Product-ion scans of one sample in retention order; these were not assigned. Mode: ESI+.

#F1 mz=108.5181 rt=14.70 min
83.998:0.41
86.005:0.38
88.004:0.97
93.018:0.29
96.011:0.45
97.011:1.00
97.953:0.55
97.992:0.34
98.015:0.88
100.025:0.48
100.881:0.24
105.105:0.27

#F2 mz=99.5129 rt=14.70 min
78.999:0.09
88.005:0.40
89.003:0.10
91.935:0.02
92.949:0.02
96.008:0.06
97.010:1.00
98.006:0.10

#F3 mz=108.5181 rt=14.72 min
78.035:0.43
78.107:0.12
82.995:0.33
86.007:0.21
87.005:0.96
88.004:0.54
97.011:0.44
98.012:1.00
100.012:0.26
105.016:1.00
106.019:0.49

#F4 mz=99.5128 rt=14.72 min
79.001:0.05
83.999:0.04
87.004:0.12
88.005:0.58
89.002:0.04
92.946:0.03
96.010:0.08
97.010:1.00
98.008:0.14

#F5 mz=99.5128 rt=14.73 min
74.938:0.02
77.999:0.05
79.000:0.06
79.995:0.03
87.005:0.64
88.004:0.36
89.002:0.05
90.948:0.04
96.010:1.00
97.011:0.78
98.009:0.14

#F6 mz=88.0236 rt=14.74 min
77.004:0.14
77.998:0.28
86.008:1.00

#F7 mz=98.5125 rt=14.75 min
77.999:0.08
79.000:0.02
86.007:0.06
87.004:1.00
88.004:0.04
90.946:0.07
95.011:0.09
96.010:0.83
97.012:0.12

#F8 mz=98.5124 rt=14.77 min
78.000:0.07
86.007:0.09
87.004:0.88
88.005:0.03
90.949:0.06
95.012:0.07
96.010:1.00
97.008:0.03

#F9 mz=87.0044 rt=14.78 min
83.522:0.39
87.007:1.00

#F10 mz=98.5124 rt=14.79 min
78.000:0.06
86.007:0.07
87.004:1.00
88.004:0.03
95.011:0.04
96.009:0.86
97.007:0.04

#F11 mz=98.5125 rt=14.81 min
77.999:0.11
86.007:0.06
87.004:1.00
90.946:0.02
95.012:0.07
96.010:0.77
97.010:0.08

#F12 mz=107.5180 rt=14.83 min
74.943:0.22
86.006:0.38
87.006:0.28
88.951:0.20
95.011:1.00
96.015:0.17
97.944:0.15
98.014:0.49

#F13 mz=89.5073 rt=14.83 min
77.999:0.10
86.007:0.09
87.004:1.00

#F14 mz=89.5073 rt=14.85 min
77.999:0.11
86.006:0.08
87.004:1.00

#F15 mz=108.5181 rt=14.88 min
77.001:0.06
77.999:0.13
82.997:0.11
85.008:0.03
86.007:0.39
87.005:1.00
88.004:0.03
88.954:0.03
93.016:0.05
95.011:0.16
95.976:0.04
96.010:0.65
97.954:0.02
98.016:0.10
98.050:0.02
98.952:0.03
99.014:0.05
99.948:0.08
104.012:0.03

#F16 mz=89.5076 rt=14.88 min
77.999:0.07
86.007:0.12
87.005:1.00

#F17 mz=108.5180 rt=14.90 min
77.000:0.09
77.998:0.10
82.997:0.05
83.874:0.02
86.007:0.25
87.005:1.00
95.013:0.19
96.009:0.47
97.955:0.02
97.981:0.03
98.015:0.10
99.012:0.04
99.948:0.04
104.003:0.03
105.015:0.08
106.017:0.04
107.004:0.02

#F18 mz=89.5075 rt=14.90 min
77.999:0.10
86.007:0.14
87.005:1.00

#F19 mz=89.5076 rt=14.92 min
77.998:0.06
86.007:0.10
87.005:1.00

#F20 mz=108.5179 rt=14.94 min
77.998:0.15
82.994:0.03
86.006:0.20
87.005:1.00
89.017:0.04
92.007:0.03
95.012:0.21
96.010:0.45
99.070:0.03
99.950:0.04

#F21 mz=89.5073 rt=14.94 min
77.999:0.10
82.996:0.03
86.007:0.15
87.004:1.00

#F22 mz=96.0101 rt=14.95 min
77.002:0.05
77.999:0.09
82.930:0.04
86.006:0.08
87.005:1.00
90.950:0.13
94.064:0.03
96.012:0.22

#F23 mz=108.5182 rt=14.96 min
77.999:0.10
81.937:0.03
86.007:0.08
87.005:1.00
90.947:0.05
95.012:0.05
96.010:0.41
97.010:0.04
97.953:0.03
99.948:0.16
105.015:0.04

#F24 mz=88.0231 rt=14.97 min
74.936:0.09
77.998:0.66
78.064:0.07
78.999:0.09
85.016:0.08
86.008:1.00
86.062:0.12
88.021:0.11

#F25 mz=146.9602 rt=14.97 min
84.962:0.11
90.947:0.13
91.938:0.18
92.901:0.10
98.988:0.08
104.011:0.10
114.972:0.11
115.984:0.13
116.959:0.10
117.960:0.09
119.956:0.12
120.962:0.08
121.965:1.00
122.018:0.33
123.968:0.39
131.969:0.17
132.967:0.11
134.010:0.10
136.945:0.10
137.974:0.14
140.949:0.11
141.014:0.15

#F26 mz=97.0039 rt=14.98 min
78.000:0.14
81.999:0.02
86.006:0.03
87.005:1.00
88.006:0.04
90.948:0.07
95.013:0.05

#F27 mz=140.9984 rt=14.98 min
74.939:0.09
84.960:0.33
90.953:0.09
91.949:0.10
96.973:0.16
97.969:1.00
98.015:0.13
98.064:0.12
98.983:0.13
99.989:0.11
100.979:0.10
113.964:0.96
113.989:0.10
115.975:0.10
116.973:0.29
118.943:0.09
126.973:0.09
127.972:0.13
128.950:0.08
131.974:0.25
136.952:0.23
138.979:0.10

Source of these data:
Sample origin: Mus musculus
Mass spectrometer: maXis
Preparation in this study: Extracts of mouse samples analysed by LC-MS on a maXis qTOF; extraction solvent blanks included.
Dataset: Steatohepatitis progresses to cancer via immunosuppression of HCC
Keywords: HCC, NAFLD, NASH
Accession: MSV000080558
